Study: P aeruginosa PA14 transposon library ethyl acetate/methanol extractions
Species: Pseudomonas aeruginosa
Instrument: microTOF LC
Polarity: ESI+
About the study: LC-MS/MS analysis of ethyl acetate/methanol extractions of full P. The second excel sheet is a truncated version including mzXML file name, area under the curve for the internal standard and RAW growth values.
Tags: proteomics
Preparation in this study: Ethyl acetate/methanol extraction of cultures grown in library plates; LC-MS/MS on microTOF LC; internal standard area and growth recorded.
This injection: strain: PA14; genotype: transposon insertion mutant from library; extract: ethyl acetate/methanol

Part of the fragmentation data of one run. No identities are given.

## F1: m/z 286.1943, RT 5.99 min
284.3308 : 62 | 284.2103 : 89 | 261.2805 : 86 | 200.0774 : 81 | 189.0877 : 86 | 188.0668 : 172 | 187.0611 : 287 | 186.0556 : 999 | 179.8120 : 54 | 176.0593 : 118 | 175.0628 : 857 | 174.0639 : 51 | 162.0551 : 86 | 159.0716 : 89 | 147.0681 : 67 | 146.0609 : 56 | 132.0773 : 81 | 118.0620 : 91 | 117.0738 : 86

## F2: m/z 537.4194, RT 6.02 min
534.8128 : 413 | 533.8257 : 760 | 443.6819 : 456 | 369.2007 : 890 | 346.1475 : 760 | 340.3108 : 500 | 286.1714 : 652 | 278.6948 : 478 | 274.1909 : 673 | 225.0378 : 456 | 206.9348 : 999

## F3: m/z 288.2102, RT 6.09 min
286.1845 : 999 | 256.1750 : 46 | 222.0932 : 40 | 217.1250 : 38 | 214.0926 : 50 | 202.0843 : 117 | 201.0634 : 42 | 198.1048 : 58 | 190.1004 : 56 | 189.0767 : 85 | 188.0700 : 405 | 187.0582 : 137 | 186.0572 : 493 | 185.0832 : 60 | 177.0706 : 58 | 176.0627 : 64 | 175.0626 : 500 | 174.0556 : 38 | 172.0815 : 109 | 162.0681 : 46 | 161.0554 : 44 | 160.0781 : 52 | 159.0746 : 76 | 158.0570 : 62 | 153.0602 : 62 | 146.0565 : 91 | 132.0847 : 46 | 131.0685 : 42

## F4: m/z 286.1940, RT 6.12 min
229.2168 : 100 | 218.9227 : 71 | 214.0855 : 180 | 202.0952 : 57 | 201.0636 : 77 | 200.0660 : 83 | 199.0621 : 60 | 198.1100 : 80 | 189.0738 : 143 | 188.0726 : 351 | 187.0547 : 128 | 186.0551 : 999 | 184.0916 : 77 | 176.0713 : 77 | 175.0630 : 642 | 174.0570 : 134 | 172.0769 : 114 | 162.0601 : 103 | 159.0764 : 106 | 147.0720 : 168 | 146.0611 : 342 | 142.0602 : 66 | 130.0636 : 66 | 119.0755 : 54

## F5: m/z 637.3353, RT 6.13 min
635.4241 : 47 | 583.2519 : 202 | 582.2598 : 108 | 581.2456 : 999 | 537.3820 : 53 | 526.1810 : 44 | 525.1853 : 169 | 517.9391 : 91 | 470.1665 : 69 | 469.1217 : 138 | 413.2762 : 53 | 394.0900 : 169 | 393.0887 : 302 | 338.0754 : 75 | 337.0241 : 437 | 307.0142 : 58 | 296.1121 : 91 | 288.1920 : 53 | 260.9925 : 83 | 232.1209 : 89 | 159.0799 : 86 | 147.1156 : 66 | 141.0743 : 91

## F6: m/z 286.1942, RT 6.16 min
225.2296 : 101 | 212.1203 : 87 | 201.0751 : 244 | 200.0790 : 152 | 188.0786 : 175 | 187.1245 : 92 | 186.0571 : 999 | 176.0798 : 110 | 175.0674 : 281 | 174.0576 : 120 | 147.0643 : 129 | 146.0612 : 262 | 93.0585 : 152

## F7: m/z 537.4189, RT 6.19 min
534.7738 : 318 | 528.6113 : 704 | 487.2769 : 817 | 424.2187 : 454 | 401.3259 : 999 | 369.2207 : 522 | 340.3182 : 817 | 288.2025 : 545 | 230.1633 : 591 | 219.9895 : 477

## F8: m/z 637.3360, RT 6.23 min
583.2335 : 59 | 582.2434 : 370 | 581.2403 : 999 | 527.1740 : 47 | 526.1820 : 138 | 525.1773 : 266 | 492.7789 : 37 | 479.0243 : 35 | 469.1234 : 94 | 395.0839 : 69 | 394.0879 : 35 | 393.0831 : 544 | 376.3051 : 33 | 355.0198 : 47 | 352.1739 : 30 | 339.0593 : 30 | 338.0211 : 35 | 337.0238 : 379 | 295.1104 : 78 | 277.2071 : 44 | 243.0941 : 30 | 239.0510 : 71 | 227.0405 : 50 | 163.0131 : 84 | 161.1279 : 33 | 157.0601 : 42 | 147.1180 : 142 | 141.0721 : 45

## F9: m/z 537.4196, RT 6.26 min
439.2356 : 896 | 439.0219 : 655 | 369.2016 : 862 | 332.2143 : 689 | 302.1744 : 999 | 283.2518 : 448

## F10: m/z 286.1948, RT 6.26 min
284.2943 : 110 | 273.2025 : 186 | 269.2213 : 146 | 258.1883 : 64 | 240.1219 : 88 | 230.1757 : 119 | 216.1114 : 85 | 202.0765 : 85 | 201.0811 : 158 | 189.0733 : 91 | 188.0642 : 55 | 186.0552 : 999 | 182.0581 : 70 | 176.0708 : 67 | 175.0626 : 542 | 173.0728 : 82 | 160.0778 : 119 | 159.0714 : 58 | 158.0628 : 137 | 156.0791 : 61 | 146.0565 : 164 | 134.0623 : 58 | 116.0621 : 82 | 93.0583 : 104

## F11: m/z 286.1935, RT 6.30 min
284.2767 : 92 | 273.2043 : 96 | 272.2061 : 100 | 258.1780 : 85 | 232.1688 : 74 | 230.1532 : 100 | 226.1194 : 81 | 215.1007 : 103 | 202.0856 : 111 | 189.0790 : 85 | 188.0705 : 144 | 187.0454 : 81 | 186.0541 : 999 | 176.0708 : 129 | 175.0635 : 258 | 174.0697 : 184 | 154.0551 : 140 | 147.0720 : 111 | 146.0506 : 140

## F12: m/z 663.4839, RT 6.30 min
608.3755 : 140 | 607.3897 : 419 | 553.3665 : 77 | 552.3337 : 345 | 551.3287 : 999 | 525.4497 : 84 | 523.4791 : 70 | 498.4873 : 51 | 497.2672 : 73 | 496.2593 : 360 | 495.2603 : 944 | 443.2119 : 70 | 440.2113 : 165 | 439.2000 : 562 | 384.1473 : 88 | 383.1432 : 301 | 363.1792 : 70 | 330.2075 : 99 | 329.2122 : 95 | 328.0913 : 88 | 327.0773 : 184 | 323.1915 : 70

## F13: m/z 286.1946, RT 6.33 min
284.2984 : 161 | 273.2102 : 210 | 272.1998 : 88 | 256.1543 : 84 | 245.1756 : 102 | 202.0896 : 140 | 198.0917 : 217 | 188.0713 : 385 | 187.0579 : 116 | 186.0544 : 999 | 184.0762 : 196 | 175.0632 : 673 | 162.0516 : 84 | 159.0694 : 112 | 156.0791 : 74 | 146.0685 : 84 | 119.0752 : 84

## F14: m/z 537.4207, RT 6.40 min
502.1051 : 372 | 496.2933 : 872 | 494.5215 : 186 | 419.4013 : 265 | 387.2023 : 216 | 378.4106 : 216 | 371.2042 : 382 | 370.2224 : 216 | 369.2009 : 961 | 345.7567 : 235 | 337.2643 : 196 | 285.7083 : 333 | 283.2572 : 225 | 266.2593 : 206 | 265.2548 : 999 | 257.2371 : 245 | 187.1678 : 235 | 167.1461 : 255 | 163.1357 : 431 | 149.1351 : 333 | 145.1304 : 235 | 145.0076 : 235 | 121.1009 : 225 | 109.1021 : 568 | 97.0664 : 284 | 95.0860 : 294 | 93.0523 : 265 | 85.1019 : 333

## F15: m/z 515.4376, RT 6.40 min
301.2261 : 62 | 299.1247 : 46 | 296.3531 : 40 | 288.1268 : 67 | 286.1502 : 51 | 284.1483 : 40 | 275.2511 : 65 | 266.1350 : 45 | 258.2575 : 79 | 257.2457 : 128 | 248.1289 : 39 | 239.2363 : 45 | 231.1409 : 42 | 202.1222 : 94 | 179.1717 : 53 | 161.0289 : 121 | 147.1182 : 42 | 145.0111 : 54 | 144.0192 : 70 | 143.8586 : 48 | 143.0162 : 999 | 133.0313 : 65 | 119.0197 : 40 | 115.0236 : 238 | 90.0096 : 57 | 89.0067 : 203 | 85.1078 : 39 | 80.9499 : 60

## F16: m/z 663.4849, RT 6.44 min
661.4656 : 124 | 608.4122 : 146 | 607.3922 : 200 | 553.3224 : 70 | 552.3340 : 270 | 551.3292 : 760 | 501.0059 : 64 | 498.2623 : 80 | 497.2845 : 83 | 496.2663 : 270 | 495.2595 : 999 | 494.9646 : 45 | 440.2074 : 366 | 439.1988 : 465 | 384.1479 : 108 | 383.1429 : 283 | 363.1433 : 60 | 333.9850 : 194 | 327.0536 : 80 | 307.0169 : 57 | 289.0037 : 80 | 287.2078 : 60 | 286.1825 : 92 | 275.0045 : 76 | 251.0592 : 86 | 211.0908 : 73

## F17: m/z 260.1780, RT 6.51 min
258.1512 : 407 | 189.0736 : 179 | 188.0737 : 71 | 186.0534 : 293 | 176.0712 : 125 | 175.0646 : 999 | 162.0518 : 190 | 147.0719 : 174 | 146.0610 : 282 | 119.0754 : 152

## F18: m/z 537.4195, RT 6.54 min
535.3618 : 378 | 534.3564 : 214 | 527.6003 : 243 | 491.3230 : 136 | 481.8328 : 136 | 478.3274 : 307 | 420.6943 : 200 | 371.2095 : 143 | 369.2040 : 999 | 365.3450 : 186 | 311.2498 : 136 | 260.1690 : 193 | 240.1320 : 193 | 236.1387 : 136 | 183.1521 : 207 | 163.0269 : 236 | 109.0309 : 214

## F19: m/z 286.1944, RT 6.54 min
284.2991 : 150 | 284.1942 : 81 | 214.0832 : 64 | 203.1746 : 75 | 202.0949 : 78 | 201.0684 : 98 | 198.0918 : 66 | 188.0670 : 72 | 187.0588 : 205 | 186.0546 : 999 | 184.0676 : 75 | 175.0631 : 456 | 174.0555 : 81 | 158.0603 : 90 | 147.0717 : 188 | 91.0526 : 101

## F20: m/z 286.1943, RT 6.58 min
284.2890 : 141 | 249.1541 : 82 | 244.1391 : 57 | 240.2309 : 74 | 216.1024 : 99 | 200.0666 : 68 | 189.0824 : 82 | 188.0784 : 292 | 187.0632 : 127 | 186.0534 : 999 | 185.0896 : 122 | 176.0696 : 76 | 175.0602 : 659 | 174.9701 : 51 | 174.0724 : 54 | 162.0518 : 108 | 159.0672 : 85 | 158.1566 : 85 | 147.0714 : 226 | 146.0631 : 141 | 142.0677 : 88 | 132.0408 : 116 | 65.0356 : 62

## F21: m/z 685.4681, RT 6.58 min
681.5131 : 526 | 608.4094 : 333 | 333.2962 : 421 | 326.2703 : 999 | 319.1712 : 543 | 177.1045 : 561

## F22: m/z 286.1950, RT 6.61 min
284.2928 : 158 | 271.1917 : 68 | 230.1247 : 81 | 215.0918 : 65 | 202.0860 : 61 | 200.0658 : 116 | 197.8857 : 91 | 189.0737 : 126 | 188.0765 : 297 | 187.0512 : 87 | 186.0569 : 999 | 185.0810 : 71 | 178.0729 : 65 | 176.0695 : 110 | 175.0625 : 634 | 174.0557 : 165 | 173.1152 : 68 | 162.0600 : 81 | 158.0605 : 252 | 146.0597 : 233

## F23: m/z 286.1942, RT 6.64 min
284.2991 : 82 | 202.0887 : 141 | 200.0671 : 72 | 198.0876 : 84 | 196.0789 : 64 | 189.0738 : 113 | 188.0723 : 335 | 187.0571 : 69 | 186.0568 : 999 | 184.0818 : 54 | 176.0755 : 92 | 175.0631 : 520 | 174.0834 : 74 | 173.0734 : 72 | 160.0702 : 69 | 158.0697 : 77 | 147.0624 : 146 | 146.0605 : 74 | 134.0553 : 82 | 133.0536 : 74 | 93.0553 : 102

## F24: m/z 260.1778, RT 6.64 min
258.1481 : 172 | 189.0826 : 242 | 188.0673 : 421 | 186.0557 : 250 | 175.0652 : 999 | 162.0520 : 226 | 161.0394 : 219 | 159.0742 : 468 | 147.0686 : 460 | 146.0638 : 234 | 104.0513 : 289 | 70.0688 : 156

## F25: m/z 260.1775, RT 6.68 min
258.1380 : 282 | 245.1065 : 136 | 229.1494 : 163 | 202.0772 : 141 | 188.0702 : 315 | 186.0596 : 255 | 185.0812 : 114 | 176.0715 : 223 | 175.0615 : 999 | 160.0784 : 179 | 159.0639 : 147 | 158.0566 : 130 | 148.0709 : 152 | 147.0696 : 255 | 146.0594 : 266

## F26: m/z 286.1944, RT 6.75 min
260.1080 : 60 | 244.1695 : 54 | 240.1426 : 34 | 216.1029 : 49 | 203.0934 : 51 | 202.0841 : 92 | 201.0819 : 54 | 200.0618 : 56 | 189.0916 : 54 | 188.0745 : 413 | 187.0588 : 94 | 186.0553 : 999 | 184.0735 : 49 | 176.0718 : 60 | 175.0643 : 343 | 174.0644 : 91 | 164.0380 : 62 | 159.0720 : 130 | 156.0797 : 56 | 148.0753 : 34 | 147.0722 : 87 | 146.0606 : 80 | 145.0579 : 51 | 93.0340 : 36

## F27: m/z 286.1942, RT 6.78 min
284.2018 : 68 | 273.2209 : 68 | 240.1419 : 56 | 230.2018 : 54 | 202.0858 : 183 | 200.0703 : 113 | 199.0888 : 85 | 198.0828 : 79 | 196.0816 : 68 | 190.0801 : 68 | 189.0802 : 99 | 188.0692 : 652 | 187.0718 : 82 | 186.0600 : 999 | 180.0856 : 73 | 176.0626 : 62 | 175.0619 : 835 | 174.0555 : 82 | 161.0472 : 76 | 159.0635 : 138 | 158.0556 : 79 | 147.0683 : 130 | 146.1148 : 73 | 146.0609 : 277

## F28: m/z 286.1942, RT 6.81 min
284.3302 : 145 | 240.2402 : 120 | 215.0818 : 120 | 211.1088 : 95 | 202.0836 : 92 | 201.0718 : 113 | 200.0741 : 85 | 198.0824 : 67 | 189.0731 : 162 | 188.0697 : 304 | 187.0646 : 131 | 186.0558 : 999 | 185.0890 : 102 | 175.0625 : 452 | 174.0551 : 420 | 173.0894 : 85 | 159.0671 : 102 | 147.0604 : 109 | 146.0617 : 173 | 132.0404 : 78 | 106.0629 : 71 | 95.0858 : 113

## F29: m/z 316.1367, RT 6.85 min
314.2127 : 587 | 301.2398 : 74 | 300.2311 : 93 | 300.0953 : 180 | 296.3259 : 74 | 286.0746 : 98 | 262.0584 : 104 | 261.0509 : 205 | 260.0574 : 999 | 259.0473 : 76 | 258.0759 : 74 | 257.0595 : 82 | 234.0570 : 74 | 219.0261 : 82 | 197.0960 : 139 | 176.0582 : 90 | 175.0576 : 104 | 163.1082 : 74 | 156.0155 : 96 | 154.0178 : 166 | 146.0532 : 87 | 126.0138 : 82 | 114.0122 : 90 | 107.0500 : 106 | 105.0482 : 96 | 100.9922 : 90 | 98.9846 : 90 | 95.0487 : 142

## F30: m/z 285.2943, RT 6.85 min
258.1476 : 121 | 230.1244 : 131 | 214.0831 : 126 | 202.0767 : 126 | 201.0813 : 126 | 200.0808 : 116 | 198.0918 : 202 | 189.0735 : 126 | 188.0718 : 242 | 186.0544 : 752 | 185.0894 : 156 | 183.0688 : 187 | 176.0764 : 172 | 175.0672 : 999 | 161.0552 : 121 | 160.0377 : 166 | 146.0609 : 121 | 130.0706 : 101

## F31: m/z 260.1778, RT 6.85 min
258.1417 : 409 | 189.0822 : 273 | 188.0706 : 545 | 187.0630 : 197 | 186.0549 : 621 | 176.0668 : 220 | 175.0626 : 999 | 158.0603 : 477 | 147.0610 : 326 | 146.0686 : 257 | 144.0496 : 166

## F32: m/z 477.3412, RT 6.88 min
474.3491 : 141 | 438.2809 : 130 | 437.2748 : 92 | 419.3490 : 126 | 418.3070 : 156 | 417.2955 : 198 | 386.3373 : 137 | 365.1908 : 999 | 309.1955 : 99 | 305.1693 : 332 | 270.2581 : 76 | 253.0705 : 141 | 252.1308 : 99 | 247.1359 : 72 | 245.2258 : 72 | 193.0381 : 134 | 174.1229 : 76 | 172.0684 : 84 | 171.0681 : 946 | 153.0567 : 797 | 125.0697 : 118 | 116.0485 : 122 | 107.0561 : 156

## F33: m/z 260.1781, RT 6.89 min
202.0768 : 120 | 201.0724 : 211 | 189.0784 : 65 | 187.0632 : 102 | 186.0604 : 283 | 176.0671 : 73 | 175.0634 : 999 | 147.0629 : 218 | 120.0790 : 109

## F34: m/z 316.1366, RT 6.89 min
314.2131 : 999 | 296.3202 : 87 | 261.0606 : 54 | 260.0569 : 192 | 233.1706 : 64 | 202.1493 : 108 | 202.0859 : 128 | 197.0884 : 101 | 189.0687 : 71 | 188.0780 : 148 | 186.0620 : 64 | 176.0627 : 289 | 175.0621 : 212 | 172.0684 : 91 | 169.0965 : 91 | 159.0636 : 81 | 147.0718 : 81 | 146.0610 : 504 | 90.9736 : 121

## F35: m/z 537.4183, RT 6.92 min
535.3757 : 330 | 534.3870 : 432 | 497.3183 : 229 | 496.3091 : 271 | 495.2957 : 999 | 369.2071 : 186 | 368.3733 : 339 | 311.2728 : 161 | 300.2284 : 237 | 296.3425 : 203 | 255.0035 : 305 | 237.0705 : 186 | 236.1355 : 161 | 120.1001 : 271

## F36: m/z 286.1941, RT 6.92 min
230.1055 : 67 | 212.1081 : 50 | 201.0826 : 154 | 200.0706 : 272 | 199.0622 : 70 | 198.0921 : 50 | 189.0738 : 60 | 188.0747 : 448 | 187.0585 : 77 | 186.0562 : 999 | 185.0811 : 77 | 184.0730 : 95 | 176.0714 : 252 | 175.0629 : 735 | 174.0529 : 102 | 159.0719 : 92 | 158.1407 : 72 | 156.0795 : 70 | 147.0680 : 179 | 146.0581 : 154 | 130.1217 : 67 | 130.0636 : 85 | 113.1354 : 62

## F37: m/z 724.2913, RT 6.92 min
722.3545 : 27 | 721.3704 : 35 | 687.2260 : 33 | 686.2377 : 101 | 685.4432 : 56 | 685.2299 : 612 | 684.2374 : 354 | 683.2346 : 999 | 669.1884 : 81 | 668.1952 : 68 | 667.2053 : 126 | 628.1813 : 28 | 627.1699 : 64 | 574.8334 : 26 | 556.3409 : 33 | 495.0864 : 28 | 449.1101 : 31 | 416.1122 : 33 | 415.1170 : 40 | 401.0672 : 28 | 381.0728 : 51 | 360.0635 : 29 | 359.0413 : 81 | 335.0327 : 27 | 290.1104 : 29 | 273.2003 : 28 | 257.1965 : 30 | 226.9522 : 29

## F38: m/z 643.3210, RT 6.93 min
641.6236 : 314 | 617.6104 : 370 | 614.2885 : 740 | 586.4397 : 241 | 585.4879 : 592 | 534.3131 : 388 | 479.2906 : 666 | 478.3143 : 518 | 477.3257 : 999 | 454.1354 : 500 | 375.1872 : 703 | 311.2893 : 500 | 310.8681 : 444 | 309.1175 : 426 | 298.1557 : 518 | 293.1800 : 407 | 288.2028 : 481 | 283.2769 : 388 | 280.1658 : 611 | 279.1426 : 592 | 278.1425 : 444 | 274.1810 : 555 | 273.1477 : 648 | 242.1119 : 352 | 236.0607 : 537 | 234.1452 : 573 | 223.1110 : 611 | 206.0286 : 370

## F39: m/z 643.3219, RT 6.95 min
641.4381 : 454 | 627.5193 : 545 | 565.7776 : 382 | 491.3247 : 490 | 477.3067 : 581 | 463.2961 : 617 | 417.2514 : 363 | 413.2510 : 545 | 391.2483 : 545 | 375.1577 : 436 | 335.2199 : 545 | 312.2863 : 400 | 311.3313 : 472 | 306.2112 : 454 | 287.1870 : 363 | 286.1834 : 400 | 284.2780 : 382 | 278.1642 : 418 | 272.2114 : 472 | 260.1665 : 999 | 256.0941 : 654 | 251.1306 : 581 | 250.1921 : 490 | 226.2738 : 581 | 215.1297 : 382

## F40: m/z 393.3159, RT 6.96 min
393.3143 : 103 | 281.2021 : 90 | 279.1643 : 101 | 167.0313 : 56 | 150.0279 : 124 | 149.0261 : 999 | 121.0284 : 103

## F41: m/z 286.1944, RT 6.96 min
284.1813 : 104 | 273.2219 : 91 | 265.0762 : 66 | 240.2217 : 91 | 228.1377 : 82 | 212.1485 : 63 | 202.0865 : 94 | 201.0754 : 141 | 200.0668 : 100 | 198.0925 : 88 | 190.0834 : 91 | 189.0566 : 91 | 188.0639 : 210 | 187.0550 : 126 | 186.0578 : 999 | 176.0678 : 151 | 175.0631 : 750 | 174.0561 : 79 | 164.0626 : 119 | 149.8369 : 110 | 147.0645 : 201 | 146.0581 : 311 | 120.0793 : 66

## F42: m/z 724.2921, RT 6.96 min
722.3525 : 45 | 721.3484 : 57 | 686.2250 : 88 | 685.4458 : 59 | 685.2290 : 411 | 684.2330 : 270 | 683.2356 : 999 | 667.2099 : 174 | 657.8793 : 44 | 628.1581 : 44 | 627.1678 : 57 | 493.1445 : 70 | 479.0403 : 45 | 434.1362 : 44 | 418.1242 : 56 | 415.1068 : 88 | 399.0852 : 62 | 360.0416 : 42 | 359.0459 : 89 | 349.0604 : 97 | 343.0017 : 44 | 333.0319 : 89 | 332.2274 : 45 | 295.1591 : 51 | 292.9950 : 67 | 283.2473 : 42 | 279.1111 : 59 | 236.1297 : 53

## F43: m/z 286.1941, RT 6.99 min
284.3242 : 121 | 284.2132 : 48 | 273.2110 : 69 | 259.1117 : 66 | 218.1126 : 54 | 206.9720 : 56 | 202.1002 : 54 | 201.0636 : 52 | 200.0676 : 133 | 198.0922 : 79 | 188.1722 : 54 | 188.0731 : 175 | 187.0536 : 64 | 186.0529 : 999 | 184.0807 : 56 | 182.0931 : 46 | 176.0630 : 114 | 175.0652 : 924 | 174.0601 : 54 | 173.0734 : 73 | 168.0871 : 46 | 162.0602 : 116 | 160.0864 : 62 | 159.0657 : 56 | 158.0606 : 52 | 156.0796 : 75 | 147.0721 : 116 | 146.0645 : 152

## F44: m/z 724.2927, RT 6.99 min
721.3488 : 32 | 686.2363 : 115 | 685.4360 : 40 | 685.2277 : 473 | 684.2379 : 435 | 683.4418 : 28 | 683.2344 : 999 | 669.2044 : 72 | 668.2195 : 35 | 667.2054 : 134 | 637.2155 : 25 | 627.1772 : 30 | 571.1109 : 24 | 417.1053 : 55 | 415.1096 : 72 | 410.0175 : 27 | 403.1107 : 28 | 401.0808 : 48 | 400.0800 : 26 | 399.0695 : 35 | 383.0625 : 25 | 369.0710 : 25 | 361.0482 : 48 | 359.0447 : 94 | 351.0575 : 35 | 349.0546 : 42 | 279.1101 : 26 | 223.0445 : 36

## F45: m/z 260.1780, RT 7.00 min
258.1457 : 246 | 202.0772 : 135 | 201.0757 : 116 | 196.0878 : 116 | 190.0822 : 145 | 187.0635 : 101 | 186.0572 : 227 | 176.0654 : 256 | 175.0614 : 999 | 174.0609 : 150 | 172.0770 : 150 | 160.0703 : 130 | 149.9147 : 92 | 147.0705 : 565 | 146.0612 : 154 | 133.0610 : 145 | 129.0552 : 106

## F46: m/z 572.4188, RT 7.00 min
512.3651 : 289 | 460.2740 : 187 | 401.2567 : 167 | 400.2488 : 350 | 370.3456 : 142 | 369.3729 : 203 | 361.1426 : 127 | 348.1317 : 147 | 343.2020 : 137 | 326.2708 : 177 | 304.0397 : 137 | 303.0624 : 132 | 268.1503 : 157 | 267.1393 : 309 | 266.1394 : 999 | 260.1592 : 122 | 249.1343 : 304 | 248.1284 : 588 | 239.1443 : 223 | 233.1223 : 142 | 230.1229 : 274 | 221.1389 : 152 | 220.1257 : 122 | 202.1282 : 451 | 194.1292 : 117 | 189.1615 : 127 | 177.1132 : 122 | 105.0745 : 122

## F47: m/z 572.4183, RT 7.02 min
569.4659 : 320 | 514.3715 : 250 | 513.3802 : 562 | 512.3730 : 929 | 460.2718 : 586 | 400.2446 : 937 | 368.3606 : 226 | 348.1257 : 273 | 317.1754 : 305 | 311.3062 : 523 | 290.1860 : 258 | 286.1826 : 383 | 271.9373 : 219 | 269.1381 : 226 | 267.1418 : 367 | 266.1407 : 828 | 249.1374 : 507 | 248.1305 : 944 | 230.1246 : 234 | 226.1294 : 312 | 221.1254 : 219 | 220.1275 : 343 | 203.1260 : 305 | 202.1219 : 999 | 193.1251 : 219 | 175.1083 : 211 | 147.1105 : 242 | 97.0287 : 219

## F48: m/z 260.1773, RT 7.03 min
258.1592 : 109 | 188.0663 : 257 | 187.0632 : 89 | 186.0620 : 82 | 175.0651 : 999 | 174.0556 : 79 | 159.0636 : 92 | 147.0676 : 76 | 146.0647 : 89 | 141.0666 : 82 | 133.0534 : 138 | 132.0481 : 73 | 130.0634 : 86

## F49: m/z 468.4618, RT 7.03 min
458.8604 : 105 | 412.3692 : 90 | 394.3590 : 72 | 369.3572 : 195 | 369.2174 : 54 | 368.3527 : 999 | 367.9668 : 38 | 329.3266 : 125 | 328.3256 : 174 | 312.3427 : 56 | 311.2961 : 618 | 288.2025 : 54 | 224.0543 : 72 | 190.0652 : 61 | 184.0764 : 79 | 172.1143 : 151 | 166.0848 : 49 | 123.1223 : 49 | 116.0567 : 79 | 109.1042 : 77 | 102.0945 : 133

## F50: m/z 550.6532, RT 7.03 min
516.2428 : 258 | 508.3084 : 213 | 507.2886 : 213 | 472.4353 : 269 | 433.2457 : 236 | 384.1980 : 281 | 381.3299 : 314 | 366.1131 : 326 | 311.0588 : 348 | 299.3452 : 225 | 298.3446 : 999 | 297.3415 : 269 | 296.3239 : 225 | 266.1350 : 438 | 250.1410 : 337 | 248.1289 : 337 | 220.1362 : 225 | 211.1464 : 236 | 201.1357 : 247 | 175.1083 : 213 | 174.1313 : 303 | 147.0409 : 269 | 119.0406 : 326

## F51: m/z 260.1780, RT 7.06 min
233.1215 : 74 | 200.0610 : 40 | 188.0717 : 154 | 186.0530 : 100 | 176.0646 : 162 | 175.0608 : 999 | 174.0469 : 70 | 172.0764 : 86 | 162.0481 : 38 | 159.0714 : 46 | 148.0704 : 74 | 147.0734 : 174 | 146.0596 : 206 | 130.0632 : 58 | 119.0734 : 56
